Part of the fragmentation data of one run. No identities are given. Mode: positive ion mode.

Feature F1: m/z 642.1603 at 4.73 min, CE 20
++++ (>50%): 642.1542
++ (5-20%): 133.0863,430.2995

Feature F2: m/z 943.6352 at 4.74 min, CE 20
++++ (>50%): 496.3401
+++ (20-50%): 497.3445
++ (5-20%): 494.3274
+ (<5%): 498.3495,943.6473

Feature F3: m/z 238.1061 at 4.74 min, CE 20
++++ (>50%): 120.0811

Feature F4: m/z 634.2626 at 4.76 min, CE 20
++++ (>50%): 634.2599
+++ (20-50%): 299.1380

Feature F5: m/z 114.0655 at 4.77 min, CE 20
++++ (>50%): 70.0647

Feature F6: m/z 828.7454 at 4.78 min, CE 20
++++ (>50%): 89.0598,103.0758,133.0857,147.1021
+++ (20-50%): 177.1140,496.3380

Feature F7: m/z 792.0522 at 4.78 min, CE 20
++++ (>50%): 89.0596,133.0858,496.3392
+++ (20-50%): 103.0759,147.1005,177.1120,191.1284,205.1442,346.1183
++ (5-20%): 115.1123,145.1226,159.1371

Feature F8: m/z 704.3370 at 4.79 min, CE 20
++++ (>50%): 89.0596,184.0728
+++ (20-50%): 133.0854
++ (5-20%): 103.0750,147.1020,177.1118,191.1273

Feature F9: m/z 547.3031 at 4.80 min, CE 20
++++ (>50%): 414.2997
+++ (20-50%): 104.1073,184.0731,415.3036,432.3111,544.3402,545.3430
++ (5-20%): 416.3090,433.3125,449.3384,547.3109

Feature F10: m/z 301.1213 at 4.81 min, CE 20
++++ (>50%): 255.1140,301.1183

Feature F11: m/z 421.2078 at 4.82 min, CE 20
++++ (>50%): 185.0796,203.0917,220.1170
+++ (20-50%): 171.1367

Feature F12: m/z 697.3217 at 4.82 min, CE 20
++++ (>50%): 89.0594,103.0757,133.0855,147.1016

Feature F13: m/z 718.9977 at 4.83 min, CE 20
++++ (>50%): 89.0598,103.0748,133.0867
+++ (20-50%): 147.1016,177.1121,191.1267

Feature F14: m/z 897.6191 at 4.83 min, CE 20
++++ (>50%): 448.3078
+++ (20-50%): 89.0600,133.0848,414.2992,432.3123,449.3118,450.3249

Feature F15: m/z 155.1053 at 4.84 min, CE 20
++++ (>50%): 109.0765,136.0391,153.0654
+++ (20-50%): 100.0750

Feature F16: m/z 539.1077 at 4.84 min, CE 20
++++ (>50%): 539.1157

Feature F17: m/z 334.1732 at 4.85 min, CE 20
++++ (>50%): 146.0627,230.1203

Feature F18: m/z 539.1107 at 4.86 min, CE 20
++++ (>50%): 539.1127
++ (5-20%): 338.3407

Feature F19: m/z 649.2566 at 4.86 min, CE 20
++++ (>50%): 325.1168,649.2530
+++ (20-50%): 89.0597,133.0857,299.1384,631.2432

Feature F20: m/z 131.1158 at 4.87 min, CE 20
++++ (>50%): 86.0969

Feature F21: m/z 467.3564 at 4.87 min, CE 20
++++ (>50%): 414.3006,432.3104
+++ (20-50%): 415.3049,450.3223
++ (5-20%): 104.1078,184.0729,339.2664,412.2851,430.2990,433.3149,451.3281

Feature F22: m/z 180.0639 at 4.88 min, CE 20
++++ (>50%): 105.0336

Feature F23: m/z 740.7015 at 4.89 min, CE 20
++++ (>50%): 89.0599,103.0758,133.0861
+++ (20-50%): 87.0810,147.1007,177.1128,191.1272
++ (5-20%): 73.0657,101.0609,129.0913,131.1055

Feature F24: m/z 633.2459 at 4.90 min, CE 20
++++ (>50%): 299.1371
+++ (20-50%): 429.1644,631.2428

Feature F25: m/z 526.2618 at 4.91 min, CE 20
++++ (>50%): 524.3723
+++ (20-50%): 104.1076,184.0735
++ (5-20%): 105.1111,287.2006,463.2346,523.3608
+ (<5%): 86.0968,185.0767,258.1082,414.3043,464.2356,506.3615,507.3587

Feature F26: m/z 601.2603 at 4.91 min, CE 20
++++ (>50%): 299.1384
+++ (20-50%): 300.1426,303.1341,599.2531,601.2662
++ (5-20%): 153.0656,301.1199,301.1538,341.3030,390.2681,465.2847,466.2870

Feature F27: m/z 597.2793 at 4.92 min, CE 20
++++ (>50%): 464.2842
+++ (20-50%): 299.1390,465.2858
++ (5-20%): 126.0236,303.1331,337.2722,390.2658,466.2870,482.2933,483.3004,500.3093,517.3307,518.3380

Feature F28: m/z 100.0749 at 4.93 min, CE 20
++++ (>50%): 100.0754

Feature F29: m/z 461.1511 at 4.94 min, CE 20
++++ (>50%): 255.1582,257.1718,427.2742,443.1459

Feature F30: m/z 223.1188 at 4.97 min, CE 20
++++ (>50%): 103.0391,122.0669,150.0624

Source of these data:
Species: Homo sapiens
Mass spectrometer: Bruker Impact II QqTOF
Material: serum
Clinical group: compensated NAFLD-related cirrhosis
Method: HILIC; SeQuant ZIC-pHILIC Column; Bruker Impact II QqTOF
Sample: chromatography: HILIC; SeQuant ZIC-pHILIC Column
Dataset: Cirrhosis-related metabolomics study
Repository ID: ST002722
